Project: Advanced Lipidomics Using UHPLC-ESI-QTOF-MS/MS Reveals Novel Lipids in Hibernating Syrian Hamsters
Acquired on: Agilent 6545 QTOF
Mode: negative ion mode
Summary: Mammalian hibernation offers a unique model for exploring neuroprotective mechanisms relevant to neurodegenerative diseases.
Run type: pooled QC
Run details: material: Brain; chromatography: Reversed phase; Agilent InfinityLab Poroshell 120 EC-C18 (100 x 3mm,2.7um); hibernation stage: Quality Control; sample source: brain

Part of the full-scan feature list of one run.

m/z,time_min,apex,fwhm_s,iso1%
1146.602,9.51,1.6e3,10,69
1004.577,9.51,9.4e2,10,60
723.518,9.52,1.5e3,14,-
806.531,9.52,8.3e2,9,-
174.952,9.52,7.4e2,3,-
941.472,9.53,8.3e2,8,-
930.544,9.55,7.9e2,12,-
760.527,9.56,5.1e3,9,46
814.559,9.56,4.3e3,41,49
1550.114,9.56,2.1e3,8,104
1632.116,9.57,8.2e2,7,90
508.356,9.60,8.9e2,8,-
913.536,9.60,7.8e2,11,46
666.297,9.60,1.5e3,13,-
956.551,9.61,2.5e3,13,-
1604.065,9.61,2.2e3,7,98
408.283,9.61,1.6e3,33,-
644.315,9.61,1.3e3,12,-
894.524,9.61,1.2e3,13,48
1036.547,9.62,4.2e3,12,-
875.551,9.62,2.0e3,12,-
899.539,9.62,1.9e3,11,41
584.293,9.63,1.4e3,11,-
970.532,9.63,1.1e3,11,-
1582.083,9.64,2.8e3,7,95
888.518,9.64,1.7e3,11,50
745.601,9.64,8.9e2,11,-
880.606,9.65,4.0e3,9,36
848.497,9.65,1.5e3,11,61
807.594,9.65,1.3e3,10,58
912.532,9.65,1.3e3,13,-
847.611,9.65,1.1e3,17,-
897.539,9.65,1.1e3,14,-
780.575,9.65,1.0e3,8,53
957.550,9.65,8.6e2,11,-
994.535,9.65,8.6e2,16,60
898.536,9.65,3.8e3,11,-
875.524,9.65,2.5e3,12,47
1037.550,9.65,2.3e3,12,36
319.230,9.65,1.7e3,16,-
726.317,9.65,1.0e3,13,-
910.492,9.65,8.3e2,19,-
1118.549,9.66,1.6e3,13,59
960.605,9.66,1.1e3,10,-
523.451,9.67,2.6e3,9,-
744.598,9.67,2.4e3,9,-
936.498,9.67,9.4e2,14,-
711.532,9.67,7.8e2,12,-
606.277,9.67,7.6e2,11,-
306.217,9.69,1.1e3,8,-
1508.067,9.69,7.9e2,9,-
830.612,9.69,7.6e2,7,-
293.175,9.70,4.2e3,104,-
927.612,9.70,3.6e3,18,-
747.562,9.70,7.8e2,8,-
986.620,9.71,3.7e3,10,57
1068.623,9.71,8.8e2,9,66
1008.610,9.72,2.8e3,18,-
736.527,9.72,1.5e3,11,56
1090.612,9.72,1.4e3,14,54
719.531,9.72,1.0e3,10,-
928.614,9.73,1.1e3,16,-
524.454,9.73,1.1e3,8,-
765.542,9.74,1.0e3,10,-
601.513,9.74,7.8e2,11,-
880.528,9.75,3.2e3,11,45
1009.613,9.75,1.6e3,16,42
962.531,9.75,1.2e3,11,61
605.477,9.76,4.9e3,12,-
952.613,9.78,2.4e3,10,28
606.481,9.79,2.0e3,12,-
812.624,9.79,1.1e3,11,56
895.607,9.79,9.1e2,8,-
972.591,9.79,8.5e2,11,-
815.595,9.80,8.3e2,7,-
1044.534,9.80,7.8e2,10,-
1032.611,9.80,4.2e3,10,56
816.555,9.80,3.7e3,10,52
110.007,9.81,1.3e3,25,-
909.485,9.81,9.0e2,13,-
1196.616,9.81,7.5e2,11,75
1114.615,9.83,1.8e3,12,63
213.185,9.84,1.0e3,41,-
877.624,9.85,8.0e2,9,-
830.531,9.86,1.4e3,9,56
172.998,9.86,8.7e2,10,-
876.622,9.87,1.1e3,11,-
151.995,9.88,2.7e3,96,-
596.544,9.89,1.5e3,23,-
147.004,9.89,1.4e3,16,-
806.528,9.89,8.4e2,10,-
387.025,9.90,2.4e3,19,-
305.022,9.90,1.7e3,17,-
593.019,9.90,1.0e3,14,-
145.049,9.90,8.4e2,14,-
724.528,9.90,3.8e3,12,-
726.534,9.90,7.5e2,12,-
152.991,9.91,5.0e3,96,-
816.617,9.91,8.7e2,12,73
429.013,9.91,8.5e2,16,-
174.953,9.91,8.0e2,20,-
756.598,9.92,2.5e3,9,54
806.589,9.92,1.5e3,13,-
469.026,9.92,1.4e3,16,-
522.276,9.92,8.1e2,15,-
347.010,9.93,1.8e3,15,-
725.531,9.93,1.8e3,11,-
102.974,9.93,8.2e2,42,-
143.991,9.93,7.9e2,12,-
895.623,9.94,1.4e3,10,-
146.968,9.94,7.6e2,13,-
511.016,9.95,1.3e3,14,-
519.282,9.95,1.2e3,25,-
582.369,9.95,8.5e2,14,-
791.627,9.96,5.6e3,9,47
468.281,9.96,2.8e3,6,-
894.619,9.97,2.2e3,12,-
873.630,9.97,1.5e3,10,-
345.014,9.97,8.3e2,10,-
770.614,9.98,7.6e2,27,-
595.541,9.99,4.0e3,23,-
988.547,9.99,2.5e3,11,52
517.297,9.99,1.3e3,15,45
223.019,9.99,1.2e3,17,-
976.613,9.99,9.0e2,18,-
396.315,9.99,7.6e2,39,-
906.544,10.00,6.0e3,10,53
874.632,10.00,1.0e3,14,-
724.302,10.00,9.6e2,12,46
1071.554,10.00,8.7e2,10,41
827.521,10.01,1.2e3,10,-
642.299,10.01,1.1e3,8,42
746.285,10.01,1.1e3,18,-
170.969,10.02,9.0e2,10,-
664.281,10.03,1.7e3,17,-
1070.550,10.03,1.5e3,9,-
800.497,10.04,9.0e2,9,-
827.548,10.04,7.7e2,7,-
582.279,10.04,7.7e2,18,-
823.560,10.04,4.2e3,10,-
773.577,10.04,1.3e3,12,-
821.590,10.04,7.6e2,9,-
699.519,10.06,1.1e3,14,-
1510.082,10.07,1.1e3,9,-
715.527,10.08,5.2e3,11,-
664.512,10.08,1.4e3,12,-
736.527,10.09,3.3e3,10,53
932.548,10.09,2.5e3,15,-
1532.065,10.09,1.2e3,7,87
613.515,10.09,3.2e3,12,-
278.186,10.09,1.1e3,17,-
1511.085,10.09,1.1e3,9,-
912.498,10.09,1.0e3,15,-
698.571,10.09,8.2e2,11,-
550.519,10.10,1.9e3,10,-
584.293,10.10,1.9e3,14,-
824.498,10.10,1.7e3,11,53
1095.552,10.10,1.6e3,15,-
852.524,10.10,1.1e3,13,-
292.202,10.10,9.7e2,20,-
748.299,10.10,9.7e2,16,-
865.522,10.10,8.8e2,14,50
808.320,10.10,8.7e2,16,-
957.542,10.10,8.3e2,18,-
874.536,10.11,4.2e3,13,48
712.527,10.11,1.5e3,11,34
644.314,10.11,1.4e3,14,-
886.495,10.11,7.9e2,14,61
933.532,10.11,7.9e2,20,-
1534.081,10.12,2.7e3,8,90
946.533,10.12,1.4e3,15,51
636.536,10.13,1.5e3,7,39
1038.541,10.13,1.1e3,16,-
551.522,10.13,7.7e2,10,-
277.183,10.14,5.3e3,27,-
305.214,10.14,3.7e3,18,-
410.279,10.14,2.6e3,57,-
1556.064,10.14,2.4e3,8,95
873.539,10.14,1.2e3,14,-
606.274,10.14,8.3e2,8,-
876.541,10.14,7.7e2,22,-
866.465,10.14,7.4e2,8,-
851.528,10.14,2.6e3,14,-
1094.549,10.14,2.5e3,15,-
614.518,10.14,1.3e3,11,-
970.536,10.14,9.5e2,16,62
1012.547,10.15,5.2e3,15,58
666.296,10.15,2.2e3,14,-
864.519,10.15,1.9e3,12,-
870.523,10.15,1.3e3,14,64
906.501,10.15,8.2e2,12,62
826.501,10.15,7.5e2,8,-
1176.551,10.16,9.7e2,19,58
904.618,10.17,3.1e3,11,52
972.630,10.17,1.3e3,11,39
956.540,10.18,1.5e3,14,-
586.496,10.18,1.1e3,14,-
686.264,10.18,8.6e2,12,-
774.543,10.19,4.0e3,14,57
726.317,10.19,1.3e3,15,58
793.608,10.19,1.3e3,7,-
856.545,10.20,9.6e2,12,-
741.542,10.20,8.9e2,10,-
642.566,10.21,1.1e3,10,-
851.576,10.21,9.7e2,6,-
871.626,10.21,9.4e2,16,-
893.629,10.21,9.2e2,8,-
728.604,10.22,3.0e3,10,47
794.612,10.22,1.6e3,8,49
636.551,10.22,1.0e3,7,57
411.276,10.22,9.0e2,15,-
814.619,10.23,5.7e3,8,41
764.580,10.23,3.6e3,9,52
842.596,10.23,2.5e3,9,50
1052.628,10.23,1.6e3,11,62
860.552,10.24,8.8e2,7,65
226.163,10.24,8.0e2,39,-
395.313,10.24,2.2e3,42,-
813.622,10.24,1.2e3,8,-
870.624,10.25,1.7e3,15,-
832.546,10.25,1.5e3,16,57
640.551,10.25,7.9e2,8,-
468.281,10.26,3.5e3,17,-
803.627,10.26,1.5e3,11,57
393.317,10.26,8.8e2,42,-
624.556,10.27,3.4e3,17,44
580.530,10.27,9.8e2,9,-
782.569,10.27,8.8e2,11,-
643.525,10.29,8.4e2,9,50
519.284,10.29,9.5e2,31,-
793.557,10.33,3.1e3,16,-
806.590,10.34,2.9e3,11,50
627.531,10.34,9.6e2,12,-
792.554,10.35,6.0e3,14,-
695.545,10.35,1.6e3,39,51
776.579,10.36,1.9e3,13,51
794.560,10.36,1.0e3,14,-
113.023,10.36,8.2e2,14,-
782.614,10.40,1.6e3,10,-
116.972,10.42,1.0e3,30,-
345.014,10.43,1.0e3,35,-
147.004,10.44,2.0e3,39,-
439.320,10.44,1.0e3,28,-
156.942,10.45,1.2e3,11,-
675.021,10.46,1.0e3,33,-
347.010,10.47,2.6e3,39,-
783.617,10.47,9.0e2,11,-
796.585,10.48,9.8e2,12,52
1006.009,10.49,1.2e3,36,-
790.575,10.50,4.4e3,11,30
765.528,10.50,1.4e3,9,-
387.025,10.52,3.4e3,44,-
305.022,10.53,2.4e3,36,-
146.967,10.53,1.6e3,25,-
143.991,10.53,1.4e3,27,-
427.017,10.53,1.0e3,31,-
359.030,10.53,8.0e2,19,-
429.013,10.54,1.4e3,31,-
176.948,10.54,1.1e3,43,-
843.544,10.54,9.1e2,8,-
149.978,10.54,2.0e3,56,-
172.830,10.54,1.0e3,23,-
180.974,10.55,1.5e3,40,-
170.832,10.55,1.2e3,26,-
182.970,10.55,1.1e3,25,-
729.546,10.55,1.0e3,10,72
809.632,10.55,7.8e2,11,-
469.026,10.56,2.4e3,33,-
410.407,10.56,1.3e3,27,-
593.019,10.57,1.9e3,35,-
882.622,10.57,1.8e3,11,-
551.011,10.57,1.1e3,29,-
800.624,10.58,1.4e3,11,65
808.629,10.58,1.2e3,13,-
942.005,10.58,9.4e2,66,-
183.004,10.59,1.1e3,32,-
988.634,10.59,9.8e2,10,-
158.938,10.59,9.4e2,51,-
168.835,10.59,8.9e2,22,-
409.404,10.60,3.0e3,39,-
511.016,10.60,2.3e3,36,-
178.944,10.60,9.4e2,26,-
228.938,10.61,1.4e3,28,-
803.598,10.61,1.4e3,14,-
265.007,10.64,7.9e2,29,-
168.971,10.65,4.5e3,75,-
180.939,10.65,9.5e2,34,-
188.960,10.65,8.3e2,13,-
636.556,10.66,5.5e3,12,-
802.594,10.66,1.9e3,11,-
639.530,10.66,1.8e3,13,43
638.563,10.66,8.0e2,11,-
833.609,10.67,3.5e3,15,-
941.003,10.68,4.6e3,94,-
915.613,10.69,1.1e3,12,38
612.511,10.69,8.7e2,8,52
637.559,10.69,2.6e3,11,-
111.004,10.69,2.2e3,97,-
352.998,10.69,1.0e3,32,-
915.552,10.70,1.7e3,14,39
860.598,10.70,7.6e2,14,-
996.611,10.71,9.5e2,13,56
833.550,10.72,3.9e3,12,35
914.611,10.72,1.9e3,15,-
834.612,10.72,1.2e3,14,30
622.270,10.72,9.9e2,9,-
835.527,10.72,7.5e2,21,-
914.549,10.73,3.2e3,11,-
778.595,10.74,3.4e3,10,-
996.552,10.74,1.7e3,10,59
1078.554,10.74,1.0e3,11,64
891.596,10.74,1.4e3,12,-
540.267,10.74,8.6e2,11,36
518.297,10.74,7.9e2,32,-
674.512,10.75,2.0e3,9,-
160.934,10.75,7.5e2,16,-
779.598,10.78,1.4e3,12,35
769.557,10.78,1.1e3,19,-
675.518,10.79,1.0e3,12,-
167.975,10.80,1.3e3,75,-
451.328,10.81,1.3e3,114,-
187.096,10.83,1.2e3,35,-
791.543,10.84,3.2e3,13,-
119.923,10.84,1.9e3,68,-
964.544,10.84,1.3e3,11,-
954.537,10.84,8.3e2,17,-
650.302,10.85,2.2e3,11,-
568.298,10.85,1.3e3,11,41
978.540,10.85,8.6e2,14,-
1020.552,10.86,3.6e3,11,61
499.451,10.86,2.8e3,9,-
869.559,10.86,2.5e3,12,48
1184.556,10.86,9.9e2,12,-
102.973,10.86,8.8e2,7,-
817.594,10.87,2.2e3,14,-
732.304,10.87,1.3e3,11,-
896.537,10.87,1.1e3,13,63
755.565,10.87,8.6e2,15,-
872.523,10.87,8.2e2,12,-
882.541,10.88,2.5e3,11,57
793.544,10.88,1.6e3,12,43
778.583,10.88,1.5e3,2,-
859.529,10.88,1.5e3,8,-
832.503,10.88,1.2e3,7,-
116.928,10.89,2.4e3,67,-
1102.554,10.89,1.9e3,12,75
710.322,10.89,1.3e3,12,37
500.454,10.89,1.0e3,11,-
185.081,10.89,9.4e2,22,-
1046.546,10.89,8.0e2,13,57
628.320,10.89,1.6e3,11,32
120.039,10.89,1.1e3,126,-
814.306,10.89,8.5e2,11,-
860.531,10.90,9.9e2,9,-
920.504,10.90,9.0e2,10,-
546.317,10.90,7.5e2,11,-
1550.091,10.90,7.5e2,9,-
792.326,10.92,1.2e3,11,-
878.528,10.92,9.1e2,11,-
918.633,10.93,2.2e3,10,53
127.075,10.93,1.0e3,32,-
871.625,10.93,9.4e2,15,-
894.623,10.94,2.5e3,13,54
892.620,10.94,5.4e3,10,-
102.964,10.95,1.4e3,30,-
996.009,10.97,5.5e3,121,-
338.244,10.97,2.8e3,238,-
870.622,10.97,1.5e3,17,-
804.555,10.97,1.4e3,11,62
517.297,10.99,1.4e3,27,-
396.315,10.99,9.7e2,42,-
599.488,11.00,7.6e2,12,55
730.538,11.01,1.5e3,10,-
1104.569,11.01,1.4e3,13,56
675.475,11.01,1.0e3,12,47
861.543,11.01,9.3e2,13,-
659.504,11.01,8.8e2,11,56
968.617,11.03,1.5e3,15,-
997.012,11.03,1.4e3,106,-
940.564,11.04,5.0e3,14,-
828.610,11.04,1.6e3,12,54
394.317,11.04,9.7e2,42,-
101.933,11.04,2.5e3,78,-
715.972,11.04,1.7e3,63,-
731.541,11.04,8.9e2,10,-
867.622,11.04,8.6e2,6,-
758.486,11.04,7.9e2,9,-
800.559,11.05,2.1e3,8,-
340.329,11.05,8.0e2,22,-
941.568,11.06,2.7e3,13,-
1022.567,11.06,2.4e3,14,66
885.558,11.06,9.0e2,11,-
801.563,11.08,1.0e3,10,-
1029.542,11.08,1.0e3,11,-
969.620,11.08,9.8e2,15,-
846.488,11.08,7.7e2,11,-
864.534,11.09,5.6e3,9,48
884.556,11.09,1.7e3,11,-
132.922,11.09,1.2e3,19,-
946.537,11.09,2.9e3,8,51
